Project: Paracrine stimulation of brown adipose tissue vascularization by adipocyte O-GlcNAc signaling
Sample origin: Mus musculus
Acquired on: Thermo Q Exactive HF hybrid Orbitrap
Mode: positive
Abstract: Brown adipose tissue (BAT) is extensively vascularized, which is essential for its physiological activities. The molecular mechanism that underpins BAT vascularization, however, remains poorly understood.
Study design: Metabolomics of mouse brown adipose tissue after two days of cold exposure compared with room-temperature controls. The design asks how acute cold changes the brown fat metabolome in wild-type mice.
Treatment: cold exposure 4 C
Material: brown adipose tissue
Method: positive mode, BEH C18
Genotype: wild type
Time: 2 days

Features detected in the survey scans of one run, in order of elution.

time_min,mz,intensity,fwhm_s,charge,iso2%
4.91,111.1170,5.0e5,4,-,-
4.93,132.9584,2.5e6,19,-,-
4.93,174.1127,3.5e5,3,-,-
4.94,141.9588,4.5e6,4,-,-
4.94,143.9592,1.9e6,7,-,-
4.94,91.0391,1.5e6,34,-,-
4.96,87.0806,2.5e6,13,-,-
4.98,116.9860,1.7e6,5,-,-
4.98,274.1368,3.6e5,3,2,-
5.01,141.9588,4.1e6,5,-,-
5.01,143.9592,1.7e6,4,-,-
5.02,73.0649,3.2e6,5,-,-
5.02,87.0806,2.5e6,5,-,-
5.02,172.9772,1.6e6,11,-,-
5.03,181.9874,1.8e6,88,-,-
5.04,451.0165,5.1e5,3,2,-
5.04,451.2673,4.8e5,3,2,-
5.06,184.1335,4.8e5,4,1,-
5.06,399.7159,3.3e5,3,2,-
5.07,73.0649,3.2e6,5,-,-
5.07,109.1014,5.6e5,4,-,-
5.08,174.1127,1.8e6,4,1,-
5.08,196.0947,6.2e5,4,-,-
5.09,663.8675,4.2e5,3,2,-
5.11,141.9588,4.0e6,5,-,-
5.11,186.1491,1.8e6,2,1,-
5.11,208.1310,7.5e5,3,-,-
5.14,360.2128,4.1e5,4,1,-
5.15,204.1233,3.7e5,3,-,-
5.16,132.9584,2.5e6,8,-,-
5.17,172.9772,1.4e6,42,-,-
5.18,575.9417,4.6e5,4,3,-
5.19,179.1230,8.0e5,5,1,-
5.19,165.1073,7.8e5,6,1,-
5.20,73.0649,3.2e6,5,-,-
5.20,118.0864,2.9e6,7,-,-
5.20,143.9592,1.7e6,8,-,-
5.21,84.9598,3.5e6,5,-,-
5.21,132.9585,2.6e6,4,-,-
5.23,131.0858,3.6e5,3,-,-
5.23,174.0916,3.6e5,5,1,-
5.23,160.0759,3.4e5,6,-,-
5.24,116.9861,2.3e6,20,-,-
5.24,91.0391,1.5e6,17,-,-
5.25,125.9864,3.7e5,32,-,-
5.27,168.0081,1.2e6,236,-,-
5.27,134.9966,6.0e5,99,-,-
5.29,84.9598,3.6e6,5,1,-
5.31,84.9598,3.4e6,3,1,-
5.32,143.9592,1.7e6,2,-,-
5.33,132.9584,2.5e6,5,-,-
5.33,116.9860,2.3e6,2,-,-
5.34,109.1011,1.7e6,2,-,-
5.35,150.1127,8.3e5,79,-,-
5.36,141.9588,4.1e6,12,-,-
5.36,73.0649,3.5e6,5,-,-
5.36,116.9860,2.7e6,3,-,-
5.36,91.0391,1.7e6,12,-,-
5.36,151.1306,1.5e6,2,1,-
5.36,107.0857,5.3e5,2,-,-
5.36,125.9864,3.9e5,8,-,-
5.37,229.0749,3.3e6,3,1,-
5.37,245.0472,3.1e6,3,1,62
5.37,276.0655,2.0e6,3,1,-
5.37,311.2192,2.0e6,2,1,-
5.37,244.0394,1.2e6,3,1,-
5.37,249.0430,7.7e5,3,-,-
5.37,342.1487,6.7e5,2,-,-
5.37,213.0974,6.3e5,3,-,-
5.37,244.0503,6.3e5,3,-,-
5.37,558.3213,6.0e5,2,3,-
5.37,247.0854,5.5e5,3,-,-
5.37,262.0498,5.5e5,3,-,-
5.37,295.2455,3.8e5,2,-,-
5.37,262.0862,3.6e5,3,-,-
5.37,373.1898,3.4e5,2,-,-
5.37,183.0785,3.4e5,3,-,-
5.38,143.9592,1.8e6,5,-,-
5.38,539.3148,4.2e5,2,3,-
5.39,149.9976,9.5e5,215,-,-
5.39,679.0680,3.8e5,5,2,-
5.40,73.0649,3.6e6,4,-,-
5.40,87.0806,2.4e6,12,-,-
5.43,229.1412,4.4e6,6,-,-
5.43,118.0864,3.1e6,4,-,-
5.44,104.9635,1.4e6,238,-,-
5.44,125.0391,9.1e5,267,-,-
5.44,252.2170,4.8e5,20,-,-
5.45,134.9966,6.1e5,15,-,-
5.48,229.1411,4.8e6,7,-,-
5.48,84.9598,3.9e6,7,-,-
5.49,73.0649,3.7e6,4,-,-
5.49,113.9639,1.1e6,29,-,-
5.49,125.9864,4.0e5,8,-,-
5.51,132.9584,2.7e6,8,-,-
5.51,186.1491,7.7e5,4,1,-
5.52,84.9598,3.7e6,4,-,-
5.52,143.9592,1.7e6,9,-,-
5.52,201.0889,4.0e5,3,-,-
5.53,121.0649,5.3e5,6,1,-
